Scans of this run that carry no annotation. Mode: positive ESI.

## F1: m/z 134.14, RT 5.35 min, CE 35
[
- 59.93   14
- 60.96   39
- 74.00   26
- 75.08   7
- 87.06   8
- 88.02   7
- 89.11   3
- 117.05   100
]

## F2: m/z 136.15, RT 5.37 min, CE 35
[
- 60.92   53
- 76.02   36
- 89.01   12
- 118.01   2
- 119.08   100
]

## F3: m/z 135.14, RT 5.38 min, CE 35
[
- 59.94   13
- 60.97   40
- 75.02   26
- 75.99   8
- 87.99   8
- 89.11   3
- 118.06   100
]

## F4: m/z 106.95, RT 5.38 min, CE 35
[
- 59.02   96
- 75.92   7
- 76.94   100
- 77.77   4
- 79.00   23
- 86.53   4
- 87.90   20
- 89.06   24
- 91.14   3
- 97.64   2
]

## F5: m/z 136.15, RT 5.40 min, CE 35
[
- 60.95   53
- 75.99   38
- 89.11   6
- 119.12   100
]

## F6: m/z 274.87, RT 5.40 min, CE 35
[
- 122.99   36
- 190.93   100
- 206.88   55
]

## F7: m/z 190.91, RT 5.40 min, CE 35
[
- 123.01   100
]

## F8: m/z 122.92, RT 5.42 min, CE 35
[
- 76.24   8
- 81.11   71
- 95.01   100
- 103.16   15
- 113.97   16
- 123.02   33
]

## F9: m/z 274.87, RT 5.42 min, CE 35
[
- 122.88   35
- 190.91   100
- 206.85   54
]

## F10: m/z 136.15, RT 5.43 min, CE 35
[
- 60.96   52
- 75.99   35
- 89.00   3
- 119.07   100
]

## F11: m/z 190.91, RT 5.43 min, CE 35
[
- 122.87   100
]

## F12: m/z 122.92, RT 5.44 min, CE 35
[
- 75.93   51
- 79.19   8
- 95.04   100
- 105.16   5
- 122.90   31
]

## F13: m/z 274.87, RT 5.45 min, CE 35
[
- 122.89   36
- 190.87   100
- 206.83   57
]

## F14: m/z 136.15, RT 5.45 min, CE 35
[
- 60.95   54
- 75.96   37
- 119.05   100
]

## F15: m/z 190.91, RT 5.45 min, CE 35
[
- 122.88   100
]

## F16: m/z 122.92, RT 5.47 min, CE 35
[
- 64.15   45
- 76.09   100
- 81.07   47
- 94.97   92
- 106.07   34
]

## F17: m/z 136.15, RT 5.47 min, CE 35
[
- 60.94   51
- 75.98   37
- 119.08   100
]

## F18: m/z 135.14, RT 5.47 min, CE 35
[
- 59.94   13
- 60.94   38
- 75.03   25
- 76.04   8
- 118.07   100
]

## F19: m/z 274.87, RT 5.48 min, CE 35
[
- 122.89   34
- 190.95   100
- 206.86   53
]

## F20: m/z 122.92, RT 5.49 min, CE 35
[
- 76.03   14
- 81.04   24
- 95.14   100
]

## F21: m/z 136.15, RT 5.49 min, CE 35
[
- 60.97   54
- 75.97   35
- 119.06   100
]

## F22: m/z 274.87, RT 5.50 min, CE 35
[
- 122.97   35
- 190.88   100
- 206.89   57
]

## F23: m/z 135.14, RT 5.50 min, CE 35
[
- 59.96   14
- 60.96   40
- 75.00   28
- 76.07   8
- 118.03   100
]

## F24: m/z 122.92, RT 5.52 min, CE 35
[
- 76.18   60
- 80.90   23
- 94.89   100
- 97.03   16
]

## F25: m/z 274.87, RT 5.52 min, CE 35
[
- 122.89   33
- 190.92   100
- 206.88   55
]

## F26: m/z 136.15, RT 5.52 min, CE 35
[
- 60.94   51
- 76.01   35
- 119.07   100
]

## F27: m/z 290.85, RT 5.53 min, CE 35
[
- 122.96   3
- 206.86   100
]

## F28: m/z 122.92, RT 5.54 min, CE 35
[
- 76.18   100
- 80.79   51
- 95.13   88
]

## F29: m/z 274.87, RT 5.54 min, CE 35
[
- 122.86   32
- 191.05   100
- 206.86   56
]

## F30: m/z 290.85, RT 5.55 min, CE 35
[
- 122.92   3
- 206.88   100
]

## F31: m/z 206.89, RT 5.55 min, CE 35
[
- 122.86   100
]

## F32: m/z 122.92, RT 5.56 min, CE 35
[
- 75.37   23
- 81.37   31
- 102.03   100
- 113.63   71
]

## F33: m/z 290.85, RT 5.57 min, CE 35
[
- 122.99   3
- 206.83   100
]

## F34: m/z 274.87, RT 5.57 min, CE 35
[
- 122.87   32
- 190.96   100
- 206.94   56
]

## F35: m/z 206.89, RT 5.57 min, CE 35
[
- 123.01   100
]

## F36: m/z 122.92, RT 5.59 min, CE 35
[
- 80.21   25
- 104.18   100
- 105.20   30
]

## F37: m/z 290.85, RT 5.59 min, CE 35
[
- 122.90   3
- 206.85   100
]

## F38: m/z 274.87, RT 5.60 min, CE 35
[
- 122.89   38
- 190.92   100
- 206.84   60
]

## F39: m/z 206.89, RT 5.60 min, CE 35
[
- 122.88   100
]

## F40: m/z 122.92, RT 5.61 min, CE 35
[
- 81.14   100
- 102.44   93
- 123.03   80
]

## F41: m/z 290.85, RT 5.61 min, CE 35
[
- 122.96   3
- 206.86   100
]

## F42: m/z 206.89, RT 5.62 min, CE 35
[
- 122.96   100
]

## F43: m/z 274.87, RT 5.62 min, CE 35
[
- 122.88   37
- 190.90   100
- 206.86   58
]

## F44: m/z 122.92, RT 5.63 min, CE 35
[
- 57.02   100
- 122.79   88
]

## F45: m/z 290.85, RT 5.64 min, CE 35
[
- 122.98   4
- 206.82   100
]

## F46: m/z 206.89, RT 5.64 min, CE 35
[
- 122.84   100
]

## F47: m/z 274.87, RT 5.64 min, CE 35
[
- 122.86   35
- 190.89   100
- 206.92   58
]

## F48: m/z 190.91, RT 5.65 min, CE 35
[
- 122.84   100
]

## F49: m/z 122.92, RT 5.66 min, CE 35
[
- 81.95   100
- 94.79   90
]

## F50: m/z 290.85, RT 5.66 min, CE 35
[
- 123.00   3
- 206.89   100
]

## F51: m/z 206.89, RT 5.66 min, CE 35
[
- 122.88   100
]

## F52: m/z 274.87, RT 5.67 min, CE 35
[
- 122.88   36
- 190.86   100
- 206.90   57
]

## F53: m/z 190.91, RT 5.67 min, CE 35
[
- 122.86   100
]

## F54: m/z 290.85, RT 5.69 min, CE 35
[
- 123.03   2
- 206.88   100
]

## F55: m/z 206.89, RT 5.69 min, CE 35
[
- 122.82   100
]

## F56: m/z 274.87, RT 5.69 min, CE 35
[
- 122.83   35
- 190.93   100
- 206.85   55
]

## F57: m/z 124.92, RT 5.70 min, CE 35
[
- 68.99   80
- 80.21   16
- 81.95   28
- 83.09   30
- 94.56   60
- 97.06   86
- 106.23   12
- 107.17   100
]

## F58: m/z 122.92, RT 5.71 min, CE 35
[
- 105.16   27
- 106.11   100
- 123.04   56
]

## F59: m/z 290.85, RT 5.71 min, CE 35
[
- 122.87   3
- 206.85   100
]

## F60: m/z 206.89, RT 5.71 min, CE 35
[
- 122.84   100
]

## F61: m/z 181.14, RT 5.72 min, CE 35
[
- 60.97   43
- 74.02   10
- 76.09   3
- 117.06   6
- 119.16   4
- 120.24   5
- 121.01   60
- 135.09   40
- 146.07   3
- 163.10   73
- 164.11   100
]

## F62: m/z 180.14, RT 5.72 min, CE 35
[
- 59.97   10
- 61.03   36
- 73.01   7
- 74.07   3
- 116.09   7
- 117.08   3
- 118.09   4
- 119.16   4
- 120.06   48
- 121.08   12
- 134.04   32
- 135.14   6
- 145.07   3
- 162.13   74
- 163.16   100
]

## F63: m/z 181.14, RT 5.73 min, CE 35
[
- 59.97   4
- 61.00   51
- 73.05   4
- 74.09   9
- 116.03   2
- 117.06   6
- 118.07   2
- 119.13   6
- 120.02   29
- 121.13   48
- 134.09   21
- 135.15   27
- 145.14   2
- 162.16   41
- 163.15   100
- 164.14   67
]

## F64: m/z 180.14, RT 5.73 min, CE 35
[
- 60.00   10
- 61.05   41
- 73.04   8
- 74.06   4
- 116.08   6
- 117.18   2
- 118.14   3
- 119.18   4
- 120.06   50
- 121.18   12
- 134.09   34
- 135.11   5
- 145.12   5
- 162.13   84
- 163.14   100
]

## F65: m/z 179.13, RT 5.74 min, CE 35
[
- 59.99   14
- 61.02   35
- 71.95   4
- 73.01   4
- 115.07   5
- 116.00   3
- 117.08   3
- 118.07   4
- 119.06   45
- 120.12   16
- 133.06   24
- 134.08   14
- 144.18   4
- 161.13   73
- 162.13   100
]

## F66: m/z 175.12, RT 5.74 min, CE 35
[
- 59.96   55
- 69.99   12
- 72.06   2
- 111.99   7
- 114.11   4
- 115.12   3
- 116.05   62
- 130.14   42
- 140.06   3
- 157.18   80
- 158.11   100
]

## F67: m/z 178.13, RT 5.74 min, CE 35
[
- 59.99   15
- 60.90   33
- 70.94   3
- 71.99   6
- 114.09   3
- 115.13   4
- 116.14   3
- 117.42   7
- 118.05   40
- 119.10   20
- 132.10   21
- 133.14   23
- 143.13   3
- 160.09   72
- 161.17   100
]

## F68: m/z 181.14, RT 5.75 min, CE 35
[
- 59.93   6
- 60.91   48
- 73.01   2
- 74.08   9
- 116.08   3
- 117.07   5
- 118.13   2
- 119.16   5
- 120.08   28
- 121.06   40
- 134.09   18
- 135.12   27
- 146.14   2
- 162.17   37
- 163.17   100
- 164.11   64
]

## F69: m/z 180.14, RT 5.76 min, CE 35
[
- 59.97   12
- 60.99   40
- 73.09   7
- 73.99   4
- 116.06   6
- 117.10   2
- 118.11   4
- 119.16   3
- 120.00   48
- 121.15   13
- 134.07   31
- 135.13   8
- 145.00   2
- 162.08   81
- 163.09   100
]

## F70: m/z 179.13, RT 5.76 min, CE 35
[
- 59.98   15
- 61.03   36
- 72.04   6
- 72.98   4
- 115.07   5
- 116.15   3
- 117.07   3
- 118.11   3
- 119.02   45
- 120.13   19
- 133.09   29
- 134.14   16
- 144.12   4
- 161.12   79
- 162.10   100
]

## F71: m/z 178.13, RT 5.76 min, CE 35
[
- 59.94   13
- 60.96   34
- 70.98   2
- 72.07   6
- 114.18   3
- 115.16   3
- 116.19   3
- 117.25   5
- 118.00   36
- 119.02   17
- 132.15   18
- 133.20   20
- 143.08   3
- 160.11   71
- 161.10   100
]

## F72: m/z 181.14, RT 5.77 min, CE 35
[
- 59.95   6
- 60.98   49
- 72.99   5
- 74.09   8
- 76.08   4
- 116.13   5
- 117.06   6
- 117.99   2
- 119.08   5
- 120.07   29
- 121.08   45
- 134.07   18
- 135.06   24
- 145.02   2
- 162.11   37
- 163.12   100
- 164.23   68
]

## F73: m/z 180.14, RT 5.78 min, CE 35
[
- 59.94   12
- 60.96   34
- 73.10   7
- 74.02   3
- 116.10   6
- 118.10   3
- 119.13   2
- 120.06   45
- 121.06   11
- 134.09   32
- 135.17   5
- 145.14   3
- 162.18   72
- 163.18   100
]

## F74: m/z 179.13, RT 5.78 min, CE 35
[
- 59.97   15
- 60.94   38
- 72.01   4
- 73.06   5
- 115.06   5
- 116.12   3
- 117.09   3
- 118.13   4
- 119.05   43
- 120.10   14
- 133.07   27
- 134.20   12
- 144.19   2
- 161.09   67
- 162.06   100
]

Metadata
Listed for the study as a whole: Medicago truncatula, blank sample
Acquired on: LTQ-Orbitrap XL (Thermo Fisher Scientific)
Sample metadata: organism: Medicago truncatula; treatment: 13C-labeled; cultivar: Jemalong A17; tissue: shoot
Dataset: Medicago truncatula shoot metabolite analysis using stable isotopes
